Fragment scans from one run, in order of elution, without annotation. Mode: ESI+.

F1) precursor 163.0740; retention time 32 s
Mz: [84.898, 105.032, 118.021, 120.081, 127.074, 143.082, 151.042, 163.075]
abundance: [54, 334, 58, 85, 109, 56, 66, 999]

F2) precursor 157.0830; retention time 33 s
Mz: [95.083, 97.028, 109.099, 111.079, 111.966, 113.058, 123.041, 123.064, 124.048, 127.015, 139.075, 141.100, 154.036, 157.083]
abundance: [38, 48, 52, 46, 46, 46, 52, 38, 52, 68, 109, 72, 60, 999]

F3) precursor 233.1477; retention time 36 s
Mz: [101.070, 105.034, 132.102, 141.093, 146.027, 149.989, 175.072, 185.947, 187.027, 187.147, 197.010, 209.067, 218.070, 233.148]
abundance: [159, 483, 239, 145, 169, 159, 150, 145, 164, 164, 178, 291, 178, 999]

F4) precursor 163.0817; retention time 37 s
Mz: [95.045, 100.993, 105.032, 106.038, 115.021, 133.031, 133.052, 135.137, 141.086, 143.950, 145.032, 146.053, 151.017]
abundance: [68, 57, 999, 156, 60, 112, 60, 46, 93, 52, 79, 49, 85]

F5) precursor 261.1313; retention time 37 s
Mz: [84.040, 115.051, 136.077, 137.056, 150.086, 157.129, 158.117, 179.009, 214.038, 214.103, 215.064, 219.013, 243.127, 261.129]
abundance: [76, 79, 84, 103, 95, 76, 71, 87, 97, 105, 82, 71, 168, 999]

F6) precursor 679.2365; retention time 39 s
Mz: [337.104, 338.110, 339.108, 365.087, 365.135, 366.139, 367.141, 381.821, 427.038, 475.160, 497.136, 544.213, 544.939]
abundance: [599, 107, 54, 119, 999, 212, 35, 30, 43, 38, 34, 34, 31]

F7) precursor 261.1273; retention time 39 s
Mz: [84.041, 166.183, 169.096, 191.056, 214.096, 215.019, 216.114, 219.056, 221.062, 221.944, 231.109, 236.948, 237.061, 261.128]
abundance: [177, 82, 73, 136, 98, 130, 123, 79, 76, 92, 92, 85, 209, 999]

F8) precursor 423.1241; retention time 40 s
Mz: [115.091, 123.043, 127.036, 139.038, 147.044, 165.053, 207.067, 213.111, 249.064, 264.062, 287.035, 289.049, 291.082, 292.058]
abundance: [82, 261, 87, 608, 219, 236, 97, 92, 87, 82, 80, 82, 999, 137]

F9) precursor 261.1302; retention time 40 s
Mz: [84.042, 135.844, 143.118, 173.051, 178.092, 181.130, 197.014, 206.020, 215.044, 218.991, 237.064, 243.130, 243.170, 261.132]
abundance: [114, 96, 68, 70, 70, 166, 68, 68, 70, 81, 180, 205, 81, 999]

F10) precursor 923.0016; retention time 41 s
Mz: [236.961, 247.929, 250.915, 319.931, 321.926, 453.952, 545.957, 565.957, 566.951, 677.976, 678.973, 789.991, 790.998, 923.010]
abundance: [111, 209, 94, 121, 106, 109, 84, 158, 69, 533, 78, 661, 131, 999]

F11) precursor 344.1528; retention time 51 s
Mz: [105.033, 163.075, 164.074, 165.078, 183.097, 184.105]
abundance: [237, 999, 64, 31, 199, 40]

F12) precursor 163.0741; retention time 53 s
Mz: [77.034, 105.032, 116.094, 127.050, 134.076, 135.052, 138.022, 156.957, 163.076]
abundance: [40, 394, 32, 70, 38, 63, 51, 57, 999]

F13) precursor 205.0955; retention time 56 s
Mz: [97.029, 115.051, 130.064, 143.025, 144.083, 146.057, 147.061, 170.064, 187.073, 188.034, 188.070, 189.069, 194.067, 205.095]
abundance: [49, 67, 88, 56, 102, 403, 81, 60, 55, 85, 999, 125, 55, 193]

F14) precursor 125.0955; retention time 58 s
Mz: [78.030, 83.048, 84.044, 84.958, 91.052, 107.065, 107.081, 125.094]
abundance: [85, 96, 72, 150, 45, 67, 174, 999]

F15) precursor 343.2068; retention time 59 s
Mz: [105.033, 163.075, 164.076, 165.087, 181.083, 183.098, 184.103]
abundance: [146, 577, 48, 48, 135, 999, 103]

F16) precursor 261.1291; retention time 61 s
Mz: [85.064, 109.102, 125.097, 133.065, 143.107, 153.051, 171.094, 180.092, 201.017, 215.033, 220.023, 237.043, 241.164, 261.127]
abundance: [55, 76, 178, 60, 309, 53, 83, 118, 65, 60, 53, 72, 60, 999]

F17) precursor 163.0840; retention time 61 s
Mz: [105.032, 130.043, 134.939, 139.982, 149.013]
abundance: [999, 166, 112, 109, 141]

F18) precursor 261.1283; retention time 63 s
Mz: [125.095, 126.100, 127.129, 143.103, 144.059, 174.006, 180.080, 180.099, 187.039, 215.146, 235.092, 237.031, 243.157, 261.130]
abundance: [113, 56, 61, 115, 70, 59, 57, 78, 45, 68, 73, 45, 47, 999]

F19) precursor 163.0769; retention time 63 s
Mz: [82.075, 91.054, 105.031, 134.024, 135.003, 139.980, 144.139, 149.045, 160.052, 163.073]
abundance: [100, 75, 417, 100, 68, 156, 50, 56, 72, 999]

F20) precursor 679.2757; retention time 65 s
Mz: [337.104, 338.105, 365.134, 366.136, 446.318]
abundance: [526, 108, 999, 193, 39]

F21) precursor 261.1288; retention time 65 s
Mz: [83.049, 117.072, 133.065, 138.091, 154.117, 168.081, 170.062, 173.044, 197.024, 210.021, 221.044, 247.048, 249.043, 258.010]
abundance: [999, 587, 543, 695, 587, 521, 587, 608, 695, 587, 565, 543, 652, 543]

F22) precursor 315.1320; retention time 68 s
Mz: [105.033, 149.059, 150.060]
abundance: [105, 999, 111]

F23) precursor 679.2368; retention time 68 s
Mz: [203.091, 291.073, 337.039, 337.059, 337.102, 338.109, 365.136, 366.140, 367.139, 368.138]
abundance: [30, 35, 37, 37, 690, 116, 999, 290, 50, 42]

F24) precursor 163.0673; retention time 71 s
Mz: [91.021, 93.069, 105.032, 106.035, 131.140, 135.011, 139.051, 139.982, 148.095]
abundance: [99, 62, 999, 127, 79, 82, 82, 79, 76]

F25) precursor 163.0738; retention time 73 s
Mz: [104.886, 104.963, 105.031, 106.045, 117.069, 123.079, 139.982, 163.074]
abundance: [101, 48, 798, 50, 48, 62, 62, 999]

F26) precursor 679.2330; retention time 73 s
Mz: [337.103, 338.107, 365.085, 365.135, 366.139, 367.146, 438.980, 485.888]
abundance: [510, 97, 36, 999, 264, 44, 33, 39]

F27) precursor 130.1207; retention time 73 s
Mz: [92.017, 95.084, 112.005, 112.076, 112.112, 113.966, 120.020, 130.121]
abundance: [73, 135, 53, 50, 58, 58, 100, 999]

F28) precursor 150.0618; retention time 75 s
Mz: [84.957, 91.051, 97.983, 98.975, 104.006, 105.033, 105.073, 106.041, 126.966, 126.997, 128.022, 139.058, 150.062]
abundance: [133, 167, 86, 105, 95, 999, 81, 181, 162, 133, 109, 124, 780]

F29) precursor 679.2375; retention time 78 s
Mz: [337.103, 338.110, 339.107, 365.135, 366.138, 367.143]
abundance: [521, 87, 35, 999, 179, 33]

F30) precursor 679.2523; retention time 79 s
Mz: [337.107, 338.108, 365.134, 366.142, 367.145, 457.093]
abundance: [630, 127, 999, 278, 37, 31]

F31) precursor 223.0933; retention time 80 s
Mz: [105.032, 121.055, 123.071, 144.029, 148.071, 158.995, 161.115, 179.006, 182.054, 186.990, 187.044, 192.032, 197.097, 216.973]
abundance: [931, 613, 545, 999, 500, 500, 977, 613, 522, 500, 590, 590, 681, 908]

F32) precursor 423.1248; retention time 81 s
Mz: [103.041, 120.078, 123.042, 139.038, 152.996, 223.093, 225.109, 254.961, 265.107, 285.074, 291.086, 292.108, 341.034, 360.036]
abundance: [62, 75, 236, 418, 99, 88, 81, 58, 56, 52, 999, 109, 52, 54]

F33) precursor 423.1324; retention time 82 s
Mz: [123.043, 124.047, 138.994, 139.037, 140.043, 147.042, 154.939, 162.062, 165.060, 223.093, 225.104, 291.087, 317.136, 403.028]
abundance: [546, 98, 139, 566, 88, 193, 85, 77, 75, 116, 111, 999, 77, 67]

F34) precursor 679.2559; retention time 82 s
Mz: [337.104, 338.107, 365.134, 366.140, 367.296]
abundance: [445, 117, 999, 165, 32]

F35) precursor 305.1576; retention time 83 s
Mz: [138.053, 155.104, 165.051, 183.025, 199.065, 204.054, 206.049, 217.043, 221.038, 239.886, 244.093, 283.021, 286.142, 305.154]
abundance: [79, 67, 125, 79, 79, 94, 76, 122, 70, 94, 116, 79, 97, 999]

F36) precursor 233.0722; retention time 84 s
Mz: [105.035, 118.061, 135.115, 178.995, 179.111, 205.055, 209.062, 209.089, 209.943, 215.023, 215.131, 217.029, 218.076, 228.959]
abundance: [280, 403, 526, 473, 543, 841, 526, 333, 456, 631, 561, 280, 999, 315]

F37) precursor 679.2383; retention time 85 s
Mz: [337.106, 338.107, 365.135, 366.143, 367.145]
abundance: [548, 135, 999, 248, 32]

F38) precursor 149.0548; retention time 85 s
Mz: [77.038, 105.033, 106.049, 149.058]
abundance: [9, 246, 14, 999]

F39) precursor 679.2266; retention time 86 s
Mz: [337.106, 338.108, 365.135, 366.139, 367.141]
abundance: [393, 167, 999, 216, 30]

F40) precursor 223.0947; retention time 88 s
Mz: [95.041, 107.085, 118.995, 127.072, 127.844, 149.024, 167.112, 179.002, 183.072, 186.017, 204.144, 215.015, 218.965, 223.091]
abundance: [114, 117, 76, 76, 70, 82, 76, 67, 73, 82, 92, 108, 73, 999]

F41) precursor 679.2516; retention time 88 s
Mz: [337.106, 338.103, 365.071, 365.136, 366.138]
abundance: [393, 124, 36, 999, 248]

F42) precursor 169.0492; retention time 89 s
Mz: [87.935, 97.063, 120.080, 123.077, 126.032, 141.049, 144.959, 144.980, 145.054, 146.009, 149.016, 166.091, 169.049]
abundance: [76, 88, 85, 214, 211, 180, 101, 88, 107, 104, 60, 54, 999]

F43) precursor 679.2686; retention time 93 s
Mz: [337.105, 338.108, 365.133, 366.138, 367.141]
abundance: [499, 133, 999, 185, 52]

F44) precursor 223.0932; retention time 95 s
Mz: [109.062, 113.962, 119.043, 140.920, 145.064, 154.940, 159.946, 162.062, 163.133, 182.904, 182.989, 188.053, 206.040, 223.095]
abundance: [55, 79, 42, 47, 68, 110, 58, 52, 81, 52, 76, 71, 102, 999]

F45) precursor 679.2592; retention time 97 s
Mz: [337.104, 338.110, 365.134, 366.140, 367.139]
abundance: [441, 45, 999, 197, 57]

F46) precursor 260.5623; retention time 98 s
Mz: [143.101, 147.078, 158.928, 173.006, 173.137, 181.045, 188.025, 188.067, 190.074, 196.936, 199.109, 204.977, 208.929, 240.043]
abundance: [882, 588, 676, 647, 676, 823, 588, 647, 764, 882, 999, 676, 764, 676]

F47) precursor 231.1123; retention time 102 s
Mz: [105.033, 118.063, 154.061, 157.094, 158.096, 168.077, 178.999, 187.091, 188.069, 206.086, 209.065, 214.083, 215.092, 231.114]
abundance: [148, 148, 151, 268, 970, 110, 122, 110, 400, 106, 210, 358, 126, 999]

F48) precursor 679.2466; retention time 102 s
Mz: [337.104, 338.107, 365.136, 366.140]
abundance: [548, 175, 999, 241]

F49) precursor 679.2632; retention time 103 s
Mz: [337.104, 338.110, 365.136, 366.138, 532.182]
abundance: [471, 116, 999, 222, 32]

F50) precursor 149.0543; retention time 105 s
Mz: [95.049, 102.053, 104.995, 105.033, 106.027, 113.960, 130.120, 131.975]
abundance: [106, 82, 45, 999, 85, 48, 122, 53]

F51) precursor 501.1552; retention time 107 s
Mz: [105.031, 139.041, 145.030, 169.022, 267.054, 322.070, 337.067, 343.090, 344.088, 365.152, 468.085, 485.114, 499.293, 501.157]
abundance: [74, 79, 74, 66, 110, 88, 93, 74, 79, 71, 79, 69, 74, 999]

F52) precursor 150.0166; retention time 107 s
Mz: [84.961, 95.047, 105.032, 107.036, 108.016, 122.019, 140.046, 146.038, 150.015]
abundance: [123, 202, 999, 62, 96, 79, 113, 120, 103]

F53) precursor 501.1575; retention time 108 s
Mz: [149.060, 158.094, 182.056, 191.037, 195.124, 197.091, 243.006, 261.103, 289.073, 321.099, 365.139, 370.120, 450.112, 501.157]
abundance: [108, 89, 58, 53, 60, 77, 58, 78, 77, 57, 69, 53, 49, 999]

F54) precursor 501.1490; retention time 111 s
Mz: [137.055, 197.017, 207.130, 231.112, 238.039, 267.052, 337.033, 369.101, 398.066, 402.140, 411.199, 481.168, 498.300, 501.154]
abundance: [105, 117, 117, 96, 117, 99, 84, 96, 105, 96, 120, 99, 114, 999]

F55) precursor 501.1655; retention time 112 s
Mz: [137.057, 143.071, 175.092, 231.146, 268.180, 275.073, 337.101, 383.080, 427.198, 476.049, 480.270, 498.203, 498.422, 499.163]
abundance: [739, 919, 520, 539, 619, 639, 999, 659, 559, 559, 879, 559, 559, 699]

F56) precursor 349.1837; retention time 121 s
Mz: [105.031, 125.057, 138.091, 153.052, 154.063, 185.080, 186.085, 216.091, 227.197, 242.117, 260.086, 308.069, 347.131, 349.183]
abundance: [25, 36, 25, 92, 48, 350, 53, 27, 25, 26, 47, 27, 45, 999]

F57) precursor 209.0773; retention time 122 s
Mz: [84.962, 101.068, 105.032, 130.834, 135.082, 139.035, 147.067, 149.060, 151.122, 152.952, 169.117, 178.055, 193.131, 209.080]
abundance: [107, 89, 254, 95, 86, 70, 110, 556, 76, 73, 67, 67, 147, 999]

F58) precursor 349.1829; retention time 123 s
Mz: [125.056, 149.056, 153.055, 154.058, 185.079, 186.082, 207.117, 213.078, 292.055, 315.140, 331.118, 333.145, 347.129, 349.184]
abundance: [19, 14, 46, 36, 271, 38, 19, 15, 15, 16, 34, 21, 67, 999]

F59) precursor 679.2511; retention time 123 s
Mz: [149.064, 213.125, 243.105, 316.243, 337.047, 337.104, 338.110, 339.119, 340.185, 365.137, 366.108, 366.141, 367.113, 502.161]
abundance: [33, 32, 54, 34, 33, 573, 164, 45, 32, 999, 55, 355, 47, 35]

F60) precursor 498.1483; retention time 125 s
Mz: [133.049, 153.052, 170.058, 178.060, 185.081, 186.083, 192.043, 197.083, 209.081, 227.086, 281.101, 406.118, 495.233, 498.151]
abundance: [234, 195, 168, 88, 999, 85, 98, 94, 131, 100, 183, 98, 91, 389]

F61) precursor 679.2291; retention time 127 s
Mz: [337.104, 338.108, 365.134, 366.136]
abundance: [475, 122, 999, 218]

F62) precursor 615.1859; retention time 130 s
Mz: [251.136, 279.092, 299.150, 300.153, 301.077, 302.076, 310.137, 337.043, 337.104, 338.105, 339.104, 597.536, 602.248, 612.206]
abundance: [43, 38, 40, 37, 161, 42, 45, 47, 999, 324, 72, 38, 38, 52]

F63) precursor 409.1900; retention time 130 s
Mz: [97.055, 151.041, 179.035, 180.089, 215.080, 234.077, 243.055, 251.153, 277.099, 295.056, 391.187, 392.192, 407.185, 409.192]
abundance: [118, 129, 82, 88, 88, 77, 101, 82, 90, 90, 112, 104, 159, 999]

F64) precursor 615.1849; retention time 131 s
Mz: [105.032, 233.146, 248.042, 299.356, 301.073, 337.104, 338.112, 339.111, 339.160, 400.154, 421.982, 568.087, 575.068, 586.730]
abundance: [38, 44, 37, 39, 112, 999, 145, 60, 39, 42, 38, 55, 39, 37]

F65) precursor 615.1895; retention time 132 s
Mz: [124.052, 279.087, 301.071, 337.060, 337.105, 338.107]
abundance: [32, 30, 175, 97, 999, 227]

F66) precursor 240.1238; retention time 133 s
Mz: [99.078, 105.031, 125.100, 126.053, 163.078, 179.030, 181.087, 187.052, 207.061, 209.023, 217.074, 220.137, 221.125, 240.120]
abundance: [208, 464, 312, 679, 336, 176, 368, 232, 184, 184, 216, 256, 344, 999]

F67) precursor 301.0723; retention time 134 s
Mz: [79.054, 142.082, 185.075, 193.141, 197.059, 206.154, 213.023, 213.061, 226.030, 238.998, 259.075, 266.955, 279.103, 301.070]
abundance: [84, 89, 94, 97, 72, 80, 101, 94, 191, 142, 70, 72, 80, 999]

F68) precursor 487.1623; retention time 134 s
Mz: [156.145, 171.111, 177.057, 202.091, 209.079, 221.098, 239.115, 241.142, 301.072, 302.070, 328.151, 333.155, 372.157, 484.022]
abundance: [97, 113, 92, 92, 251, 113, 100, 118, 999, 115, 105, 102, 85, 100]

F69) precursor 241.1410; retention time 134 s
Mz: [86.095, 95.081, 96.083, 99.045, 114.087, 126.054, 135.115, 137.062, 159.040, 164.026, 165.089, 207.136, 215.096, 241.140]
abundance: [91, 108, 82, 88, 91, 186, 95, 101, 108, 88, 85, 134, 82, 999]

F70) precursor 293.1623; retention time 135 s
Mz: [105.033, 107.048, 143.049, 147.123, 155.153, 165.101, 186.058, 187.038, 205.074, 217.025, 259.047, 272.062, 291.202, 293.160]
abundance: [103, 227, 132, 272, 108, 111, 132, 135, 103, 116, 161, 103, 122, 999]

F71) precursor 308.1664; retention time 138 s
Mz: [107.047, 129.113, 138.061, 147.122, 189.058, 217.048, 221.105, 235.070, 241.171, 262.070, 287.156, 295.096, 299.158, 308.168]
abundance: [74, 44, 57, 92, 81, 108, 74, 41, 38, 61, 47, 166, 63, 999]

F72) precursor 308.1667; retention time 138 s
Mz: [89.946, 129.113, 130.093, 137.064, 145.069, 147.124, 148.094, 189.054, 217.047, 237.010, 249.064, 290.132, 295.096, 308.166]
abundance: [60, 109, 93, 71, 54, 132, 68, 61, 121, 55, 57, 58, 143, 999]

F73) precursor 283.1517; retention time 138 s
Mz: [114.103, 144.065, 159.070, 172.061, 207.076, 240.162, 245.121, 254.069, 265.149, 265.260, 270.075, 275.086, 281.132, 283.151]
abundance: [44, 80, 50, 88, 55, 43, 46, 44, 77, 43, 39, 40, 43, 999]

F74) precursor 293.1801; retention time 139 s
Mz: [99.042, 119.975, 135.062, 136.070, 147.125, 163.122, 171.081, 175.072, 223.076, 255.097, 256.110, 264.904, 285.171, 293.179]
abundance: [30, 31, 30, 29, 26, 30, 28, 28, 38, 44, 27, 28, 56, 999]

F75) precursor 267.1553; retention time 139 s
Mz: [95.047, 105.031, 122.012, 131.032, 172.048, 174.072, 183.042, 234.092, 238.073, 248.119, 249.117, 251.128, 265.141, 267.158]
abundance: [89, 108, 80, 80, 83, 111, 91, 83, 83, 83, 141, 122, 133, 999]

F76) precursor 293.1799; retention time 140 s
Mz: [114.102, 121.083, 123.129, 131.125, 135.042, 148.076, 159.116, 166.089, 170.123, 181.053, 211.094, 245.160, 259.086, 277.163]
abundance: [475, 425, 450, 999, 650, 450, 400, 462, 387, 587, 450, 412, 537, 475]

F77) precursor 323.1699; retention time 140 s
Mz: [124.076, 129.110, 137.058, 145.095, 147.126, 148.129, 167.112, 193.102, 236.116, 283.026, 305.139, 316.149, 321.135, 323.172]
abundance: [323, 107, 97, 73, 128, 82, 67, 69, 78, 65, 126, 65, 84, 999]

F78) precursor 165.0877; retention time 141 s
Mz: [84.958, 105.031, 106.033, 107.046, 108.047, 117.046, 124.087, 137.096, 140.066, 144.042, 154.063, 163.028, 165.091]
abundance: [43, 61, 81, 73, 66, 83, 61, 48, 76, 78, 71, 63, 999]

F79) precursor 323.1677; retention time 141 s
Mz: [124.075, 137.060, 147.127, 160.989, 163.088, 178.083, 182.079, 236.120, 246.159, 306.096, 306.127, 313.103, 321.089, 323.171]
abundance: [614, 303, 285, 100, 97, 97, 103, 159, 103, 118, 150, 188, 126, 999]

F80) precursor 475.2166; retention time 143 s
Mz: [123.046, 131.129, 173.167, 179.078, 211.077, 215.019, 239.071, 257.077, 283.157, 299.095, 395.173, 415.187, 473.211, 475.220]
abundance: [87, 81, 57, 57, 73, 60, 57, 191, 55, 108, 54, 64, 94, 999]

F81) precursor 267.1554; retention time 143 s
Mz: [112.087, 131.086, 152.071, 154.010, 162.094, 177.105, 187.016, 190.089, 195.046, 227.065, 249.117, 250.019, 263.828, 267.157]
abundance: [74, 98, 83, 101, 89, 83, 74, 74, 89, 159, 211, 116, 89, 999]

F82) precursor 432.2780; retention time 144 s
Mz: [133.086, 147.043, 151.040, 163.080, 173.077, 177.116, 205.131, 226.924, 277.087, 303.085, 394.687, 415.252, 416.253, 432.277]
abundance: [417, 69, 104, 67, 71, 140, 80, 69, 73, 240, 102, 999, 269, 300]

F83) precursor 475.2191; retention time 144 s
Mz: [114.103, 159.075, 181.075, 218.064, 233.076, 257.132, 277.001, 292.156, 328.076, 392.157, 457.233, 458.211, 472.242, 475.215]
abundance: [157, 125, 125, 129, 141, 125, 192, 176, 137, 129, 129, 129, 149, 999]

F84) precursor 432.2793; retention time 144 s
Mz: [89.058, 116.074, 133.086, 177.106, 195.019, 195.106, 229.160, 239.141, 269.187, 303.094, 354.030, 415.255, 416.260, 432.280]
abundance: [323, 61, 258, 127, 70, 67, 75, 63, 60, 71, 64, 999, 162, 194]

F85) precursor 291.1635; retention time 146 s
Mz: [107.082, 114.103, 115.085, 124.114, 131.127, 140.082, 154.023, 157.108, 169.051, 235.054, 241.041, 253.084, 278.059, 291.164]
abundance: [83, 93, 71, 54, 84, 64, 46, 82, 149, 40, 81, 40, 136, 999]

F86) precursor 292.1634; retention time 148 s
Mz: [107.047, 107.086, 114.100, 124.112, 131.128, 169.048, 189.052, 201.063, 213.115, 217.048, 263.066, 263.154, 267.109, 280.079]
abundance: [418, 256, 540, 544, 999, 552, 248, 333, 325, 755, 353, 366, 435, 305]

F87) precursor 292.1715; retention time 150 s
Mz: [97.075, 107.048, 114.101, 131.127, 189.055, 201.055, 207.071, 213.115, 217.050, 263.070, 263.150, 277.087, 284.160, 292.172]
abundance: [15, 57, 37, 131, 34, 13, 15, 19, 109, 12, 39, 12, 14, 999]

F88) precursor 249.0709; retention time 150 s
Mz: [121.069, 133.076, 133.105, 151.111, 156.997, 157.071, 179.081, 191.104, 200.042, 207.093, 216.077, 227.114, 239.149, 249.072]
abundance: [90, 71, 114, 66, 82, 95, 71, 87, 92, 74, 77, 90, 98, 999]

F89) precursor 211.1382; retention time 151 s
Mz: [96.040, 105.031, 106.036, 135.118, 141.089, 149.058, 151.119, 157.024, 191.081, 193.078, 193.129, 195.133, 201.063, 202.083]
abundance: [73, 360, 70, 76, 73, 999, 185, 82, 73, 70, 319, 79, 97, 91]

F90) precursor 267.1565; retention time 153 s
Mz: [115.052, 129.070, 131.084, 159.077, 171.079, 173.065, 187.074, 203.058, 205.079, 221.086, 231.100, 249.112, 250.114, 267.157]
abundance: [26, 58, 27, 33, 40, 29, 44, 38, 34, 38, 38, 389, 71, 999]

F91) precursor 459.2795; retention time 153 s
Mz: [87.040, 89.058, 133.084, 134.085, 175.094, 177.111, 187.107, 221.139, 283.146, 309.195, 314.161, 327.241, 443.207, 459.281]
abundance: [53, 853, 999, 50, 95, 523, 83, 181, 86, 50, 63, 53, 63, 860]

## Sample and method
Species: Homo sapiens
Mass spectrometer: maXis
Preparation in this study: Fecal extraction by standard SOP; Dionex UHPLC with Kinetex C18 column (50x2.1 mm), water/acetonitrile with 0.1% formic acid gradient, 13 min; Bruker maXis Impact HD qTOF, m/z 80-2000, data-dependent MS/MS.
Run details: material: feces
Project: Danone fermentation study
